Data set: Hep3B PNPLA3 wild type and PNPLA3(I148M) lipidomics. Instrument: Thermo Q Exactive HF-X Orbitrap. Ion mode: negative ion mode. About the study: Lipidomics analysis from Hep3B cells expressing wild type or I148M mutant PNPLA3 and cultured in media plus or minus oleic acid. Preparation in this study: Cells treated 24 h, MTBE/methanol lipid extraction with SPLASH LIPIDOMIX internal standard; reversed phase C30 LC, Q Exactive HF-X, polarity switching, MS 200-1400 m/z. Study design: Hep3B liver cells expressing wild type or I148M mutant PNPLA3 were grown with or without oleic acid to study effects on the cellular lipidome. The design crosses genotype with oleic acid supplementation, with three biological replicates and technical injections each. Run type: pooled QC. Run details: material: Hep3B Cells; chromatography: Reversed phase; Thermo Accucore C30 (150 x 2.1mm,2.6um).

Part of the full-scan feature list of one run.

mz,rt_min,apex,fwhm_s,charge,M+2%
210.8837,15.13,6.9e4,12,-,-
508.8762,15.13,5.9e4,9,-,-
1289.0535,15.13,5.8e4,5,-,-
243.1600,15.13,5.6e4,14,-,-
681.6171,15.13,5.5e4,13,-,-
773.6422,15.13,5.4e4,12,1,-
283.1916,15.13,5.4e4,13,-,-
265.1479,15.13,5.2e4,10,-,-
430.9295,15.13,4.7e4,10,-,-
488.8940,15.13,4.3e4,11,-,-
402.9846,15.13,4.1e4,10,-,-
507.4782,15.13,4.0e4,10,-,-
239.9026,15.13,4.0e4,8,-,-
453.4313,15.14,3.2e5,12,1,-
481.3323,15.14,2.7e5,12,1,-
655.5079,15.14,2.1e5,6,-,-
1286.0746,15.14,2.1e5,5,1,44
701.5843,15.14,2.1e5,11,1,-
656.5116,15.14,1.5e5,8,-,-
682.5283,15.14,1.5e5,8,-,-
304.9139,15.14,1.4e5,16,-,-
743.5951,15.14,1.4e5,11,1,-
1029.8728,15.14,1.2e5,10,-,-
710.6504,15.14,1.2e5,10,-,-
582.8806,15.14,9.2e4,10,-,-
1314.0647,15.14,9.0e4,5,1,-
440.8885,15.14,7.6e4,7,2,-
300.9744,15.14,7.5e4,10,-,-
524.5130,15.14,7.1e4,13,-,-
336.9417,15.14,7.1e4,7,-,-
1007.8972,15.14,6.6e4,11,-,-
239.0923,15.14,6.5e4,16,-,-
372.9015,15.14,6.1e4,11,-,-
383.3531,15.14,5.8e4,12,-,-
274.9768,15.14,5.5e4,14,-,-
556.5014,15.14,5.5e4,14,-,-
468.8969,15.14,5.4e4,8,-,-
685.5894,15.14,5.2e4,11,-,-
462.8802,15.14,5.1e4,11,-,-
658.5130,15.14,5.1e4,10,-,-
552.5445,15.14,5.1e4,11,-,-
306.9190,15.14,5.1e4,10,-,-
521.4941,15.14,4.9e4,10,-,-
650.8683,15.14,4.5e4,13,-,-
706.6001,15.14,4.3e4,5,-,-
469.4534,15.14,4.2e4,8,-,-
482.8769,15.14,4.1e4,6,-,-
436.9489,15.14,4.1e4,7,-,-
797.4126,15.14,4.0e4,5,-,-
243.1963,15.14,4.0e4,12,-,-
726.6463,15.16,3.3e5,10,1,-
509.4939,15.16,3.0e5,11,1,-
228.9055,15.16,2.4e5,38,-,-
329.0326,15.16,2.3e5,46,-,-
520.9100,15.16,2.2e5,12,-,-
439.4156,15.16,2.2e5,13,1,-
264.9343,15.16,2.1e5,13,-,-
226.9656,15.16,2.0e5,15,1,-
527.4670,15.16,1.9e5,13,-,-
362.9412,15.16,1.3e5,10,1,-
368.9615,15.16,1.2e5,11,-,-
411.3844,15.16,1.2e5,11,-,-
294.1792,15.16,1.2e5,12,-,-
708.5478,15.16,1.1e5,6,-,-
906.6340,15.16,9.5e4,7,1,-
283.2644,15.16,7.4e4,11,-,-
311.2229,15.16,7.3e4,6,-,-
765.5698,15.16,7.1e4,7,1,-
582.5299,15.16,6.7e4,11,-,-
332.9218,15.16,6.6e4,10,-,-
214.4112,15.16,6.3e4,5,-,-
329.2332,15.16,6.1e4,13,-,-
727.5996,15.16,6.0e4,10,-,-
269.2123,15.16,5.5e4,15,-,-
238.9317,15.16,5.1e4,11,-,-
593.5881,15.16,4.6e4,12,-,-
457.3885,15.16,4.6e4,13,-,-
702.5458,15.17,1.1e5,10,1,-
248.8890,15.17,1.1e5,12,-,-
299.2592,15.17,8.1e4,12,-,-
297.2435,15.17,7.5e4,12,-,-
754.5766,15.17,7.2e4,14,1,-
583.5302,15.17,6.6e4,14,-,-
539.5049,15.17,6.5e4,15,-,-
315.2540,15.17,6.1e4,12,-,-
513.4514,15.17,5.8e4,12,-,-
485.4200,15.17,5.7e4,13,-,-
409.3111,15.17,5.6e4,12,-,-
1084.7139,15.17,5.4e4,6,-,-
761.6061,15.17,5.2e4,13,-,-
281.2487,15.17,5.0e4,10,-,-
285.9087,15.17,4.3e4,14,-,-
1395.8708,15.17,4.1e4,5,1,-
369.3373,15.17,4.0e4,11,-,-
556.8812,15.17,4.0e4,10,-,-
1016.7257,15.19,3.5e5,7,1,27
814.6427,15.19,1.5e5,9,1,-
864.5754,15.19,7.8e4,10,1,-
588.8976,15.19,6.2e4,13,-,-
777.5343,15.20,5.9e4,5,-,-
970.7200,15.20,4.8e4,7,1,-
596.5627,15.23,1.4e5,7,1,-
1068.6875,15.23,1.1e5,7,1,-
826.5600,15.23,7.3e4,20,1,-
1208.7885,15.23,5.7e4,5,1,-
700.6103,15.23,5.4e4,8,1,-
664.5504,15.25,6.4e4,5,-,-
890.5883,15.25,5.9e4,9,1,29
796.5494,15.25,3.9e4,10,-,-
824.6631,15.27,1.8e5,6,1,15
938.6555,15.27,1.5e5,6,1,15
768.5977,15.27,7.0e4,6,-,-
1032.7207,15.28,1.8e5,6,1,26
1187.7506,15.28,8.3e4,12,1,-
820.5889,15.31,1.7e5,8,1,-
886.6386,15.31,5.1e4,21,-,-
876.6898,15.31,4.3e4,13,-,-
1466.9094,15.33,2.6e5,8,1,37
872.6378,15.33,1.1e5,22,1,-
742.6324,15.33,6.7e4,134,-,-
869.6782,15.34,1.4e5,18,-,-
719.5873,15.34,6.9e4,42,-,-
860.5898,15.36,6.2e4,24,-,-
715.6136,15.36,5.6e4,22,1,-
844.5984,15.36,5.5e4,26,-,-
914.6102,15.38,4.7e4,15,-,-
677.5450,15.39,1.6e5,68,-,-
910.6543,15.39,9.4e4,34,-,-
914.5515,15.39,5.0e4,9,1,-
990.7104,15.41,3.5e5,7,1,24
762.6012,15.41,2.2e5,73,1,-
819.6512,15.41,1.4e5,20,-,-
846.5638,15.41,1.2e5,7,1,-
1246.7657,15.41,1.1e5,7,1,46
854.6727,15.41,5.3e4,7,-,-
944.7053,15.41,5.0e4,7,1,-
1058.6990,15.41,4.3e4,6,-,-
212.9105,15.42,1.4e5,46,-,-
820.6086,15.42,1.1e5,12,1,-
812.5853,15.42,4.5e4,20,-,-
1369.8569,15.44,2.9e5,7,1,30
808.5871,15.44,2.4e5,7,1,-
681.5796,15.44,2.4e5,7,1,9
654.5602,15.44,1.8e5,7,-,-
840.6581,15.44,1.7e5,6,1,17
618.5832,15.44,1.1e5,6,1,-
1331.8169,15.44,7.5e4,6,1,-
908.6421,15.44,6.4e4,7,1,-
678.6044,15.45,2.5e5,6,1,14
747.5984,15.45,1.1e5,4,-,-
868.6045,15.45,9.3e4,13,1,18
1437.8441,15.45,5.3e4,6,1,-
595.3255,15.45,3.9e4,7,-,-
218.8776,15.47,4.4e4,35,-,-
749.6045,15.47,4.0e4,11,-,-
622.5782,15.48,2.7e5,7,1,13
690.5659,15.48,2.4e5,7,1,14
1182.7740,15.48,6.9e4,7,1,38
1463.3335,15.48,6.4e4,6,1,107
275.0764,15.48,4.3e4,22,-,-
592.5674,15.50,1.1e5,7,-,-
848.6249,15.50,9.5e4,26,1,-
730.5760,15.50,8.7e4,7,1,-
752.5500,15.50,6.4e4,8,-,-
1401.8849,15.50,4.7e4,6,1,-
655.5634,15.51,2.5e5,7,1,-
628.5443,15.51,2.3e5,6,1,35
720.5900,15.51,4.4e4,22,-,-
816.6132,15.53,1.2e5,26,-,-
314.1121,15.55,5.8e4,18,-,-
224.8799,15.55,5.3e4,23,-,-
430.0691,15.55,5.1e4,37,-,-
1425.8839,15.55,4.8e4,6,1,-
242.9944,15.55,4.8e4,10,-,-
893.6482,15.56,1.2e5,21,-,-
912.6507,15.56,8.2e4,14,-,-
823.6066,15.56,6.5e4,13,-,-
348.9540,15.56,5.5e4,8,-,-
271.0160,15.58,2.4e5,28,-,-
1192.7943,15.58,1.6e5,6,1,27
1179.7814,15.58,8.9e4,5,-,-
359.0708,15.58,5.9e4,45,-,-
748.6159,15.58,4.5e4,6,-,-
1052.6925,15.59,2.9e5,7,1,31
1154.7779,15.59,1.3e5,6,-,-
866.6290,15.59,1.2e5,14,1,-
703.5904,15.59,6.5e4,18,-,-
202.9284,15.59,5.3e4,7,-,-
486.9968,15.59,5.0e4,67,-,-
230.9314,15.59,4.5e4,30,-,-
769.6233,15.61,3.2e5,6,1,-
790.5973,15.61,6.7e4,20,-,-
738.5848,15.61,6.1e4,10,-,-
715.6271,15.62,1.4e5,12,-,-
890.6943,15.62,7.5e4,4,-,-
690.9330,15.62,5.4e4,5,-,-
690.2624,15.62,4.4e4,5,-,-
808.6667,15.64,3.4e5,6,1,17
764.6035,15.64,2.7e5,7,1,-
892.6447,15.64,2.2e5,22,-,-
720.5761,15.64,2.0e5,6,1,-
652.5888,15.64,1.8e5,6,1,-
871.6621,15.64,1.4e5,5,-,-
776.6410,15.64,1.1e5,5,-,-
990.6465,15.64,1.1e5,9,1,-
697.6178,15.64,1.1e5,8,-,-
744.5972,15.64,5.1e4,54,-,-
979.6353,15.64,4.8e4,11,-,-
696.6148,15.65,1.5e5,9,-,-
810.6004,15.65,1.1e5,7,-,-
754.5766,15.65,7.3e4,8,-,-
236.1051,15.65,6.5e4,42,-,-
595.3252,15.65,5.2e4,39,-,-
743.6349,15.65,4.1e4,35,-,-
592.5672,15.67,1.8e5,5,1,-
629.4431,15.67,5.0e4,73,-,-
285.2068,15.67,4.4e4,5,-,-
387.1026,15.67,4.3e4,16,-,-
761.6391,15.68,2.0e5,11,1,-
214.4160,15.68,1.4e5,10,-,-
796.5863,15.68,1.2e5,8,-,-
657.4746,15.68,7.8e4,64,-,-
221.1543,15.68,6.2e4,14,-,-
455.4106,15.68,5.2e4,61,-,-
777.6350,15.69,3.0e5,30,1,-
1095.8538,15.69,2.8e5,11,1,-
693.6517,15.69,2.4e5,11,1,-
865.0404,15.69,8.7e4,16,-,-
1009.6245,15.69,8.4e4,11,-,-
1075.8852,15.69,8.0e4,16,-,-
1191.5959,15.69,7.6e4,9,-,-
1039.6431,15.69,7.5e4,11,-,-
859.1314,15.69,6.3e4,9,-,-
500.4384,15.69,5.7e4,31,-,-
485.4196,15.69,5.0e4,28,-,-
1078.6205,15.69,4.9e4,9,-,-
811.5371,15.69,4.4e4,16,-,-
1008.8994,15.69,4.3e4,8,-,-
791.6097,15.69,4.2e4,11,-,-
917.6360,15.69,4.0e4,6,-,-
987.6334,15.71,3.3e5,15,-,-
1055.6202,15.71,2.1e5,12,1,-
909.6892,15.71,1.0e5,15,-,-
850.4039,15.71,9.1e4,14,-,-
702.5874,15.71,9.0e4,21,-,-
989.6391,15.71,7.5e4,11,-,-
1197.6116,15.71,7.1e4,18,-,-
826.6334,15.71,7.0e4,21,-,-
214.4246,15.71,7.0e4,15,-,-
727.5993,15.71,5.9e4,20,-,-
841.6255,15.71,5.7e4,5,-,-
215.1285,15.71,5.1e4,30,-,-
842.6318,15.71,5.1e4,13,-,-
851.3934,15.71,5.1e4,11,-,-
214.6699,15.71,5.0e4,10,-,-
1129.6245,15.72,1.4e5,18,1,-
983.8416,15.72,1.1e5,8,1,-
778.5609,15.72,1.0e5,48,-,-
1738.3389,15.72,1.0e5,7,1,64
943.7119,15.72,9.2e4,14,-,-
269.2121,15.72,4.6e4,20,-,-
214.6750,15.72,4.2e4,12,-,-
1061.6373,15.74,2.9e5,18,1,26
1670.3503,15.74,2.6e5,11,1,62
709.6465,15.74,2.4e5,25,1,22
769.5714,15.74,2.3e5,11,-,-
792.6138,15.74,2.1e5,19,-,-
847.6487,15.74,2.1e5,13,1,43
874.6678,15.74,1.8e5,15,1,-
941.6374,15.74,1.5e5,13,1,28
811.5806,15.74,1.3e5,10,1,-
1123.6078,15.74,1.2e5,12,1,-
857.2052,15.74,1.1e5,9,-,-
1051.8270,15.74,8.3e4,5,1,-
829.5909,15.74,8.2e4,19,-,-
397.3685,15.74,8.1e4,56,-,-
1007.8982,15.74,7.9e4,23,-,-
1010.6322,15.74,6.9e4,13,-,-
795.5888,15.74,6.8e4,24,-,-
1806.3261,15.74,5.6e4,7,1,-
926.6133,15.74,5.6e4,13,-,-
1076.8871,15.74,5.4e4,13,-,-
462.3224,15.74,5.1e4,35,-,-
866.0618,15.74,4.7e4,10,-,-
540.5069,15.74,4.2e4,8,-,-
293.1758,15.75,3.2e5,38,-,-
971.6560,15.75,1.5e5,11,1,32
857.7515,15.75,1.5e5,6,-,-
214.4128,15.75,1.3e5,11,-,-
858.1501,15.75,1.2e5,14,-,-
1029.8718,15.75,1.0e5,13,-,-
1097.8594,15.75,9.7e4,14,-,-
482.3357,15.75,6.6e4,22,-,-
611.5620,15.75,6.3e4,18,-,-
229.1078,15.75,4.2e4,42,-,-
1107.6305,15.75,4.2e4,12,-,-
866.5891,15.77,3.5e5,8,1,17
988.6360,15.77,2.1e5,14,-,-
870.6678,15.77,1.5e5,5,1,-
1611.2794,15.77,8.5e4,4,-,-
934.5777,15.77,8.4e4,9,1,-
908.5628,15.77,8.3e4,6,-,-
678.5487,15.77,7.8e4,38,1,-
1040.6458,15.77,6.1e4,7,-,-
983.6197,15.77,6.1e4,19,-,-
1192.5980,15.77,5.7e4,8,-,-
315.2539,15.77,5.3e4,22,-,-
297.1619,15.77,5.3e4,35,-,-
302.8321,15.77,5.2e4,14,-,-
1585.2632,15.77,5.0e4,5,-,-
840.5734,15.78,2.5e5,9,1,-
915.6318,15.78,8.5e4,27,-,-
207.0883,15.78,6.2e4,56,-,-
779.6414,15.78,4.8e4,10,-,-
716.6169,15.78,4.4e4,20,-,-
309.1709,15.78,4.3e4,15,-,-
1399.8670,15.80,1.7e5,6,1,42
858.1219,15.80,8.9e4,7,-,-
1353.8633,15.80,6.7e4,6,-,-
779.5667,15.80,6.5e4,10,-,-
1129.7461,15.80,6.2e4,8,1,-
746.5713,15.81,2.3e5,8,1,-
738.5867,15.81,1.4e5,8,1,-
481.3322,15.81,1.2e5,22,-,-
1234.7651,15.81,1.0e5,7,-,-
670.5988,15.81,9.1e4,5,-,-
777.5486,15.81,8.7e4,59,-,-
280.9829,15.81,7.8e4,31,-,-
582.5300,15.81,4.8e4,21,-,-
283.1915,15.81,4.4e4,33,-,-
658.4773,15.81,4.3e4,33,-,-
681.5790,15.83,3.2e5,6,1,-
654.5602,15.83,2.4e5,6,1,48
1409.8863,15.83,2.2e5,5,1,30
691.5679,15.83,1.6e5,8,1,-
473.2825,15.83,1.2e5,25,-,-
1189.7671,15.83,7.0e4,9,1,-
294.9822,15.83,4.6e4,10,-,-
782.6519,15.84,2.7e5,5,1,-
1198.8035,15.84,1.0e5,6,1,-
367.2642,15.84,8.7e4,10,-,-
678.6042,15.84,7.7e4,5,-,-
964.6292,15.84,5.0e4,5,-,-
699.4960,15.84,4.9e4,28,-,-
760.5131,15.84,4.6e4,5,-,-
530.3100,15.84,4.4e4,22,-,-
900.5983,15.84,4.1e4,14,-,-
870.6221,15.86,3.1e5,13,1,-
818.6282,15.86,1.8e5,12,1,-
735.5819,15.86,1.8e5,44,-,-
685.5057,15.86,6.4e4,45,-,-
766.5388,15.86,5.8e4,32,-,-
857.2292,15.86,5.0e4,5,-,-
1222.8034,15.87,1.5e5,6,1,36
723.4974,15.87,4.0e4,18,-,-
1163.7506,15.87,3.9e4,14,-,-
239.1286,15.89,4.1e4,5,-,-
214.4143,15.90,9.2e4,17,-,-
845.6615,15.90,6.2e4,16,-,-
916.6022,15.92,1.2e5,6,1,-
868.6443,15.93,1.7e5,20,-,-
954.6419,15.93,8.2e4,24,-,-
810.5287,15.93,4.6e4,32,-,-
648.4694,15.93,4.1e4,12,-,-
713.5371,15.93,3.9e4,45,-,-
874.6290,15.95,1.6e5,7,1,-
841.6272,15.95,4.8e4,29,-,-
968.6377,15.96,1.3e5,20,1,-
851.6267,15.96,6.2e4,7,-,-
832.0959,15.96,4.0e4,10,-,-
1035.6227,15.98,1.2e5,21,1,-
640.5893,15.98,1.1e5,7,1,-
961.6190,15.98,9.7e4,18,1,-
1103.6104,15.98,6.9e4,14,-,-
919.6261,15.98,5.7e4,11,-,-
842.6316,15.98,4.8e4,14,-,-
783.6144,15.98,4.7e4,6,-,-
742.5744,15.98,4.6e4,11,-,-
945.6386,15.98,4.1e4,18,-,-
761.6402,15.98,3.9e4,18,-,-
883.6915,15.99,3.2e5,19,1,21
710.6277,15.99,2.1e5,5,1,24
708.5763,15.99,1.1e5,8,1,-
895.6632,15.99,7.3e4,17,-,-
1644.3356,15.99,5.9e4,15,1,-
1029.6055,15.99,5.4e4,19,1,-
1097.5917,15.99,4.4e4,23,-,-
996.6128,15.99,4.1e4,6,-,-
778.6162,16.01,3.2e5,5,1,-
967.6353,16.01,2.5e5,19,-,-
869.6467,16.01,9.5e4,23,-,-
206.9420,16.01,4.6e4,30,-,-
955.6444,16.01,4.2e4,14,-,-
918.6232,16.02,1.0e5,11,-,-
831.6065,16.02,5.1e4,22,-,-
218.8775,16.02,4.8e4,32,-,-
1104.6128,16.02,4.6e4,10,-,-
831.2231,16.02,4.1e4,18,-,-
638.5924,16.04,1.8e5,11,1,-
894.6601,16.04,1.5e5,16,-,-
